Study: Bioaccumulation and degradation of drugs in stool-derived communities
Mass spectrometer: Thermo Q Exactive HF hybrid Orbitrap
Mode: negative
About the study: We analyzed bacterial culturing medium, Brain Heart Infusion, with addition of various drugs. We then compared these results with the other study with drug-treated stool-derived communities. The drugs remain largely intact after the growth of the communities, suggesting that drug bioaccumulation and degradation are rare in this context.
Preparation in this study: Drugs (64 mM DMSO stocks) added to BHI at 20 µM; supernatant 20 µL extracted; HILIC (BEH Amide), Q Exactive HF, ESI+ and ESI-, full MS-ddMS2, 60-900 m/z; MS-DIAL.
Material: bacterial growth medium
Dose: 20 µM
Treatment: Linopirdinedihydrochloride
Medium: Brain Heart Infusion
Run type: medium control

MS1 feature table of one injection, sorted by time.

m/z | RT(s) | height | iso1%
210.991 | 167 | 1.2e6 | -
284.137 | 167 | 1.1e6 | -
270.121 | 167 | 5.3e5 | -
166.034 | 167 | 4.5e5 | -
251.079 | 167 | 4.3e5 | -
307.115 | 167 | 2.5e5 | -
224.077 | 167 | 2.2e5 | -
216.110 | 167 | 2.2e5 | -
473.153 | 167 | 2.1e5 | -
366.215 | 167 | 1.6e5 | -
100.040 | 167 | 1.4e5 | -
229.083 | 167 | 9.6e5 | -
224.023 | 167 | 7.1e5 | -
320.173 | 167 | 5.8e5 | -
428.215 | 167 | 5.7e5 | -
338.184 | 167 | 4.6e5 | -
691.236 | 167 | 4.2e5 | -
572.115 | 167 | 3.8e5 | -
500.237 | 167 | 3.1e5 | -
385.257 | 167 | 2.9e5 | -
264.109 | 167 | 2.3e5 | -
444.174 | 167 | 1.9e5 | -
452.179 | 167 | 1.9e5 | -
421.246 | 167 | 1.5e5 | -
339.087 | 167 | 1.4e5 | -
168.981 | 167 | 1.3e5 | -
517.214 | 167 | 1.3e6 | 23
504.147 | 167 | 1.0e6 | 22
387.189 | 167 | 8.2e5 | -
263.071 | 167 | 4.1e5 | -
513.232 | 167 | 2.9e5 | -
327.168 | 167 | 2.6e5 | -
272.125 | 167 | 1.7e5 | -
75.525 | 167 | 1.7e5 | -
572.185 | 167 | 1.4e5 | -
278.088 | 167 | 1.3e5 | -
253.131 | 168 | 1.1e6 | -
431.179 | 168 | 6.0e5 | 22
188.104 | 168 | 5.9e5 | -
287.136 | 168 | 3.6e5 | -
353.183 | 168 | 2.8e5 | -
216.052 | 168 | 2.7e5 | -
284.099 | 168 | 2.6e5 | -
278.124 | 168 | 2.2e5 | -
303.083 | 168 | 2.2e5 | -
101.071 | 168 | 2.0e5 | -
474.221 | 168 | 1.9e5 | -
381.153 | 168 | 1.7e5 | -
546.242 | 168 | 1.6e5 | -
571.274 | 168 | 1.5e5 | -
110.987 | 168 | 1.3e5 | -
499.253 | 168 | 1.3e6 | 27
373.173 | 168 | 1.2e6 | -
191.027 | 168 | 1.0e6 | -
290.136 | 168 | 8.5e5 | -
72.008 | 168 | 6.7e5 | -
429.199 | 168 | 6.1e5 | -
180.981 | 168 | 5.1e5 | -
549.089 | 168 | 4.6e5 | -
447.210 | 168 | 4.3e5 | -
586.285 | 168 | 3.9e5 | -
369.043 | 168 | 3.3e5 | -
180.077 | 168 | 3.2e5 | -
331.178 | 168 | 2.3e5 | -
105.031 | 168 | 2.1e5 | -
488.237 | 168 | 1.5e5 | -
261.109 | 168 | 1.4e5 | -
392.114 | 169 | 1.1e6 | -
403.149 | 169 | 1.1e6 | -
546.735 | 169 | 6.7e5 | -
399.054 | 169 | 4.0e5 | -
238.987 | 169 | 3.7e5 | -
295.094 | 169 | 3.2e5 | -
445.194 | 169 | 3.0e5 | -
406.183 | 169 | 2.9e5 | -
435.236 | 169 | 1.9e5 | -
658.306 | 169 | 1.7e5 | -
111.029 | 169 | 1.6e5 | -
245.971 | 169 | 1.3e6 | -
183.970 | 169 | 8.4e5 | -
195.992 | 169 | 7.5e5 | -
389.168 | 169 | 6.8e5 | -
279.018 | 169 | 5.6e5 | -
111.019 | 169 | 4.6e5 | -
419.131 | 169 | 4.5e5 | -
182.997 | 169 | 4.3e5 | -
232.932 | 169 | 4.1e5 | -
192.028 | 169 | 2.6e5 | -
88.987 | 169 | 2.5e5 | -
335.146 | 169 | 2.4e5 | -
211.001 | 169 | 2.2e5 | -
146.543 | 169 | 2.1e5 | -
145.550 | 169 | 1.9e5 | -
116.071 | 169 | 1.4e6 | -
280.104 | 169 | 1.3e6 | 16
87.008 | 169 | 1.2e6 | -
147.042 | 169 | 1.1e6 | -
293.099 | 169 | 6.5e5 | -
315.081 | 169 | 6.4e5 | -
246.109 | 169 | 6.4e5 | -
220.082 | 169 | 6.1e5 | -
297.086 | 169 | 5.5e5 | -
629.310 | 169 | 5.2e5 | -
502.216 | 169 | 5.1e5 | -
262.057 | 169 | 5.1e5 | -
604.248 | 169 | 5.0e5 | -
383.114 | 169 | 4.9e5 | -
191.036 | 169 | 4.8e5 | -
132.042 | 169 | 3.6e5 | -
201.981 | 169 | 3.5e5 | -
365.157 | 169 | 3.5e5 | -
393.994 | 169 | 3.3e5 | -
345.050 | 169 | 3.2e5 | -
443.080 | 169 | 3.2e5 | -
94.994 | 169 | 2.8e5 | -
198.991 | 169 | 2.7e5 | -
404.187 | 169 | 2.7e5 | -
357.226 | 169 | 1.9e5 | -
96.008 | 169 | 1.3e5 | -
417.163 | 170 | 8.2e5 | -
193.035 | 170 | 7.8e5 | -
374.169 | 170 | 7.1e5 | -
258.109 | 170 | 6.0e5 | -
345.142 | 170 | 4.9e5 | -
676.308 | 170 | 2.3e5 | -
229.156 | 170 | 1.7e5 | -
174.088 | 170 | 9.3e5 | -
393.153 | 170 | 9.1e5 | -
456.210 | 170 | 6.5e5 | -
324.168 | 170 | 3.8e5 | -
337.125 | 170 | 3.3e5 | -
289.068 | 170 | 2.8e5 | -
318.131 | 171 | 1.3e6 | 12
191.071 | 171 | 1.1e6 | 21
202.083 | 171 | 7.5e5 | -
343.210 | 171 | 7.0e5 | -
308.099 | 171 | 5.7e5 | -
329.220 | 171 | 4.3e5 | -
444.210 | 171 | 3.4e5 | -
574.213 | 171 | 2.5e5 | -
171.006 | 171 | 7.4e5 | -
276.120 | 171 | 6.5e5 | -
293.049 | 171 | 5.1e5 | -
215.033 | 171 | 2.5e5 | -
201.135 | 171 | 1.4e5 | -
180.059 | 171 | 1.4e5 | -
210.992 | 172 | 1.2e6 | -
523.325 | 172 | 1.1e6 | 32
559.199 | 172 | 6.4e5 | -
235.076 | 172 | 4.3e5 | -
499.180 | 172 | 2.5e5 | -
674.264 | 172 | 2.3e5 | -
423.153 | 172 | 2.1e5 | -
576.254 | 172 | 1.8e5 | -
415.184 | 172 | 1.6e5 | -
446.152 | 172 | 1.4e5 | -
341.109 | 172 | 1.4e6 | 17
547.227 | 172 | 1.1e6 | 51
589.210 | 172 | 1.0e6 | 27
545.184 | 172 | 1.0e6 | -
315.204 | 172 | 8.4e5 | 17
96.778 | 172 | 5.0e5 | -
459.045 | 172 | 4.9e5 | 25
431.104 | 172 | 4.8e5 | -
415.231 | 172 | 4.0e5 | -
473.163 | 172 | 3.9e5 | -
385.173 | 172 | 3.7e5 | -
504.231 | 172 | 3.0e5 | -
601.212 | 172 | 2.8e5 | -
533.137 | 172 | 2.3e5 | -
401.216 | 172 | 2.3e5 | -
166.965 | 172 | 2.1e5 | -
475.131 | 172 | 2.0e5 | -
532.189 | 172 | 1.7e5 | -
218.030 | 172 | 1.6e5 | -
320.146 | 172 | 1.5e5 | -
113.988 | 172 | 1.4e5 | -
377.086 | 172 | 1.1e6 | 13
558.216 | 172 | 9.6e5 | -
228.064 | 172 | 7.7e5 | -
354.179 | 172 | 7.5e5 | -
722.301 | 172 | 5.4e5 | -
414.200 | 172 | 4.5e5 | -
598.285 | 172 | 4.3e5 | -
373.192 | 172 | 4.3e5 | -
250.093 | 172 | 4.3e5 | -
419.179 | 172 | 4.2e5 | -
401.168 | 172 | 3.6e5 | -
167.997 | 172 | 3.6e5 | -
122.072 | 172 | 3.3e5 | -
416.251 | 172 | 2.5e5 | -
373.221 | 172 | 2.4e5 | -
358.174 | 172 | 2.0e5 | -
168.042 | 172 | 2.0e5 | -
311.038 | 172 | 2.0e5 | -
412.257 | 172 | 1.8e5 | -
166.062 | 172 | 1.6e5 | -
323.029 | 173 | 1.0e6 | -
433.194 | 173 | 9.6e5 | -
304.115 | 173 | 7.0e5 | -
276.139 | 173 | 3.9e5 | -
587.269 | 173 | 3.0e5 | -
557.258 | 173 | 2.6e5 | -
447.173 | 173 | 2.4e5 | -
396.189 | 173 | 2.4e5 | -
375.152 | 173 | 2.2e5 | -
515.266 | 173 | 1.8e5 | -
382.174 | 173 | 1.7e5 | -
400.231 | 173 | 1.7e5 | -
544.192 | 173 | 1.6e5 | -
201.124 | 173 | 1.6e5 | -
229.083 | 173 | 1.4e5 | -
453.211 | 173 | 1.4e5 | -
580.250 | 173 | 1.4e5 | -
99.925 | 173 | 1.4e5 | -
178.072 | 173 | 5.1e5 | -
473.091 | 173 | 5.0e5 | -
329.147 | 173 | 3.7e5 | -
460.205 | 173 | 3.5e5 | 26
544.226 | 173 | 3.3e5 | 38
348.141 | 173 | 2.4e5 | -
422.178 | 173 | 2.3e5 | -
191.763 | 173 | 2.2e5 | -
487.216 | 173 | 2.0e5 | -
190.279 | 173 | 1.9e5 | -
246.109 | 174 | 7.1e5 | -
253.131 | 174 | 6.7e5 | -
677.338 | 174 | 4.7e5 | -
329.194 | 174 | 2.4e5 | -
206.067 | 174 | 1.8e5 | -
140.011 | 174 | 1.4e5 | -
273.121 | 174 | 1.3e5 | -
115.003 | 174 | 1.0e6 | -
161.056 | 174 | 9.9e5 | -
114.019 | 174 | 5.9e5 | -
185.056 | 174 | 4.3e5 | -
373.066 | 174 | 3.5e5 | -
371.157 | 174 | 3.4e5 | -
133.027 | 174 | 3.3e5 | -
405.071 | 174 | 3.1e5 | -
236.023 | 174 | 2.4e5 | -
336.168 | 174 | 1.9e5 | -
198.991 | 174 | 1.6e5 | -
483.294 | 174 | 1.3e6 | 22
202.083 | 174 | 6.8e5 | -
257.126 | 174 | 5.4e5 | -
189.051 | 174 | 4.5e5 | -
308.162 | 174 | 4.4e5 | -
257.114 | 174 | 3.7e5 | -
543.690 | 174 | 3.4e5 | -
178.884 | 174 | 3.2e5 | -
204.015 | 174 | 2.7e5 | -
370.150 | 174 | 2.6e5 | -
301.044 | 174 | 2.5e5 | -
543.242 | 174 | 2.2e5 | -
469.134 | 174 | 2.1e5 | -
443.192 | 174 | 1.9e5 | -
277.104 | 174 | 1.4e5 | -
142.974 | 175 | 1.4e6 | -
322.045 | 175 | 1.2e6 | -
342.143 | 175 | 7.6e5 | -
581.271 | 175 | 5.3e5 | -
158.925 | 175 | 4.6e5 | -
264.147 | 175 | 4.4e5 | -
420.022 | 175 | 4.2e5 | -
294.928 | 175 | 4.1e5 | -
178.940 | 175 | 3.6e5 | -
301.188 | 175 | 3.4e5 | -
112.936 | 175 | 3.0e5 | -
559.237 | 175 | 2.6e5 | -
73.231 | 175 | 1.5e5 | -
303.131 | 175 | 6.5e5 | -
443.632 | 175 | 5.0e5 | -
164.956 | 175 | 4.4e5 | -
401.108 | 175 | 3.1e5 | -
238.002 | 175 | 2.9e5 | -
331.055 | 175 | 2.5e5 | -
251.115 | 175 | 2.5e5 | -
412.882 | 175 | 2.2e5 | -
96.701 | 175 | 1.9e5 | -
152.001 | 175 | 1.9e5 | -
560.240 | 175 | 1.7e5 | -
310.152 | 175 | 1.6e5 | -
259.034 | 175 | 1.5e5 | -
460.028 | 176 | 6.2e5 | -
210.962 | 176 | 3.5e5 | -
216.928 | 176 | 3.3e5 | -
376.136 | 176 | 2.5e5 | -
372.081 | 176 | 2.5e5 | -
323.076 | 176 | 1.7e5 | -
300.049 | 176 | 5.2e5 | -
297.083 | 176 | 2.4e5 | -
330.071 | 176 | 2.2e5 | -
412.113 | 176 | 1.9e5 | -
332.110 | 176 | 1.5e5 | -
274.105 | 177 | 1.1e6 | -
369.058 | 177 | 8.4e5 | -
362.121 | 177 | 6.0e5 | -
543.170 | 177 | 5.6e5 | -
195.051 | 177 | 5.2e5 | -
96.952 | 177 | 5.0e5 | -
433.158 | 177 | 4.4e5 | -
404.131 | 177 | 2.2e5 | -
548.221 | 177 | 2.2e5 | -
262.104 | 177 | 2.0e5 | -
293.048 | 177 | 1.8e5 | -
501.268 | 177 | 1.6e5 | -
248.077 | 177 | 1.6e5 | -
218.067 | 177 | 1.5e5 | -
246.073 | 177 | 1.4e6 | -
190.072 | 177 | 1.3e6 | -
308.099 | 177 | 1.3e6 | 13
445.193 | 177 | 1.3e6 | 15
266.088 | 177 | 1.0e6 | -
180.148 | 177 | 7.7e5 | -
68.995 | 177 | 7.3e5 | -
619.305 | 177 | 7.2e5 | -
268.055 | 177 | 6.2e5 | -
673.269 | 177 | 5.7e5 | 35
328.174 | 177 | 5.5e5 | -
444.247 | 177 | 5.3e5 | -
420.174 | 177 | 5.1e5 | -
236.077 | 177 | 3.6e5 | -
293.099 | 177 | 3.3e5 | -
61.987 | 177 | 3.2e5 | -
110.072 | 177 | 2.7e5 | -
351.141 | 177 | 2.7e5 | -
379.136 | 177 | 2.6e5 | -
206.067 | 177 | 2.1e5 | -
391.147 | 177 | 1.9e5 | -
375.152 | 177 | 1.9e5 | -
307.115 | 177 | 1.8e5 | -
432.174 | 177 | 1.5e5 | -
294.029 | 177 | 1.3e5 | -
188.067 | 177 | 1.4e6 | -
242.151 | 177 | 1.0e6 | 14
156.077 | 177 | 1.0e6 | -
259.105 | 177 | 9.7e5 | -
345.214 | 177 | 9.4e5 | 18
292.115 | 177 | 8.9e5 | -
567.334 | 177 | 7.6e5 | -
155.059 | 177 | 6.7e5 | -
93.045 | 177 | 5.2e5 | -
472.205 | 177 | 5.2e5 | -
423.163 | 177 | 4.9e5 | -
361.137 | 177 | 4.4e5 | -
505.179 | 177 | 4.2e5 | -
387.152 | 177 | 3.7e5 | -
376.101 | 177 | 3.7e5 | -
372.225 | 177 | 3.6e5 | -
673.317 | 177 | 3.3e5 | -
317.110 | 177 | 3.2e5 | -
430.230 | 177 | 2.9e5 | -
455.263 | 177 | 2.9e5 | -
367.136 | 177 | 2.8e5 | -
137.035 | 177 | 2.4e5 | -
531.279 | 177 | 2.2e5 | -
487.253 | 177 | 2.2e5 | -
416.215 | 177 | 2.0e5 | -
313.188 | 177 | 1.9e5 | -
459.258 | 177 | 1.8e5 | -
386.241 | 177 | 1.8e5 | -
114.055 | 177 | 1.6e5 | -
498.232 | 177 | 1.5e5 | -
367.174 | 177 | 1.5e5 | -
132.923 | 177 | 1.3e5 | -
373.209 | 178 | 1.3e6 | 17
243.062 | 178 | 1.2e6 | -
215.067 | 178 | 1.2e6 | -
171.041 | 178 | 7.8e5 | -
290.099 | 178 | 6.9e5 | -
239.115 | 178 | 6.2e5 | -
100.933 | 178 | 5.8e5 | -
358.210 | 178 | 5.4e5 | -
289.116 | 178 | 5.2e5 | -
359.194 | 178 | 5.0e5 | -
153.148 | 178 | 4.4e5 | -
162.040 | 178 | 3.4e5 | -
460.242 | 178 | 3.2e5 | -
331.126 | 178 | 3.0e5 | -
326.147 | 178 | 2.8e5 | -
340.163 | 178 | 2.7e5 | -
485.201 | 178 | 2.6e5 | -
332.032 | 178 | 2.5e5 | -
276.084 | 178 | 2.4e5 | -
146.094 | 178 | 2.3e5 | -
420.235 | 178 | 2.2e5 | -
402.236 | 178 | 2.1e5 | -
296.136 | 178 | 1.9e5 | -
473.273 | 178 | 1.8e5 | -
444.173 | 178 | 1.8e5 | -
305.018 | 178 | 1.8e5 | -
429.247 | 178 | 1.6e5 | -
529.701 | 178 | 1.6e5 | -
370.210 | 178 | 1.6e5 | -
108.056 | 178 | 1.5e5 | -
135.029 | 178 | 1.3e5 | -
260.089 | 178 | 1.4e6 | 10
211.083 | 178 | 1.2e6 | -
116.928 | 178 | 8.5e5 | -
